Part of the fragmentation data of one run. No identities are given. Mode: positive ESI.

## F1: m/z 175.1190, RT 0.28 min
```
85.0234 (29)
102.9447 (35)
113.0679 (34)
117.0659 (25)
120.9238 (23)
120.9535 (40)
122.9535 (40)
131.0039 (21)
136.9337 (19)
138.9641 (77)
139.9620 (19)
148.9645 (21)
150.0285 (40)
154.9441 (20)
156.9750 (100)
157.9739 (43)
158.9757 (33)
170.0334 (23)
172.9515 (21)
```

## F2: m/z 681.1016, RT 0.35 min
```
158.9169 (10)
214.9173 (13)
232.9311 (10)
346.9520 (10)
384.2819 (11)
451.7767 (10)
493.8589 (14)
496.8861 (10)
500.3901 (11)
548.5403 (11)
569.2108 (11)
573.9744 (10)
579.2987 (12)
586.5683 (12)
620.8292 (11)
621.7078 (11)
621.9536 (11)
622.0286 (100)
626.2892 (11)
633.8870 (12)
659.1981 (10)
665.9847 (12)
```

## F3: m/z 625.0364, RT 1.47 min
```
331.9545 (4)
393.9703 (3)
413.9763 (4)
455.9880 (3)
475.9931 (5)
477.9882 (7)
540.0057 (18)
541.0074 (4)
558.0161 (6)
622.0280 (100)
623.0307 (38)
```

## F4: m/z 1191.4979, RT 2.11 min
```
337.2513 (12)
338.2553 (3)
462.2664 (100)
463.2691 (31)
464.2681 (9)
478.2624 (6)
480.2770 (60)
481.2800 (24)
482.2776 (7)
498.2869 (61)
499.2899 (19)
500.2896 (5)
514.2850 (3)
516.2982 (13)
517.3013 (4)
1013.5764 (11)
1014.5795 (8)
1015.5806 (4)
1031.5851 (12)
1032.5867 (7)
1111.5438 (9)
1112.5452 (5)
```

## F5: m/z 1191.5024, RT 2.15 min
```
337.2521 (18)
338.2577 (4)
462.2669 (100)
463.2698 (31)
464.2656 (8)
478.2569 (3)
480.2767 (66)
481.2801 (27)
482.2781 (10)
498.2874 (48)
499.2909 (18)
500.2895 (6)
516.2972 (12)
517.3018 (5)
995.5596 (4)
1013.5753 (14)
1014.5835 (6)
1031.5897 (12)
1032.5964 (9)
1033.5973 (3)
1111.5437 (7)
1112.5485 (4)
```

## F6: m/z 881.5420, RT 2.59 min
```
159.1170 (7)
181.1247 (8)
195.1383 (8)
215.1419 (9)
215.1783 (8)
319.2405 (10)
337.2531 (12)
343.2613 (11)
353.2502 (16)
355.2614 (100)
356.2652 (22)
357.2760 (39)
358.2765 (13)
371.2586 (11)
373.2734 (63)
374.2781 (19)
390.2738 (8)
391.2857 (31)
392.2858 (9)
407.2800 (16)
409.2905 (8)
655.2592 (8)
```

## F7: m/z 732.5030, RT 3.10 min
```
184.0733 (6)
282.2792 (19)
283.2820 (4)
300.2899 (26)
301.2923 (6)
318.3000 (100)
319.3030 (23)
320.3085 (3)
```

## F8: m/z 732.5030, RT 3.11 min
```
119.0833 (2)
184.0729 (9)
185.0770 (2)
264.2665 (2)
270.2793 (3)
282.2795 (20)
283.2817 (5)
300.2891 (27)
301.2918 (7)
318.3001 (100)
319.3037 (19)
320.3052 (3)
```

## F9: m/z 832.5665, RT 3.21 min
```
110.0678 (3)
184.0734 (2)
198.0540 (5)
216.0631 (8)
268.2648 (7)
299.2574 (100)
300.2626 (22)
301.2649 (3)
357.2798 (6)
358.2809 (3)
379.2251 (16)
380.2260 (2)
401.3405 (6)
407.2164 (2)
422.2657 (26)
423.2675 (10)
437.1931 (7)
440.2765 (72)
441.2795 (19)
442.2876 (2)
```

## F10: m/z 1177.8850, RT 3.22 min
```
339.2688 (8)
357.2413 (3)
357.2805 (100)
358.2830 (42)
359.2852 (4)
375.2897 (25)
376.2927 (5)
393.3001 (2)
767.5797 (3)
785.5918 (19)
786.5950 (8)
787.5957 (2)
```

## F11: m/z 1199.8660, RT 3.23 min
```
415.2821 (100)
416.2852 (23)
417.2884 (4)
433.2926 (21)
434.2944 (6)
807.5718 (16)
808.5760 (7)
809.5770 (2)
```

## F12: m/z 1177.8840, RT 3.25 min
```
339.2687 (5)
357.2798 (100)
358.2828 (22)
359.2852 (2)
375.2893 (12)
376.2924 (3)
785.5901 (7)
786.5934 (3)
```

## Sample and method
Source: Mus musculus
Acquired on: impact
Sample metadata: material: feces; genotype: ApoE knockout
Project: ApoE-Knockout Mice Hypoxia Antibiotics
Keywords: Fecal, Mouse, Hypoxia
Repository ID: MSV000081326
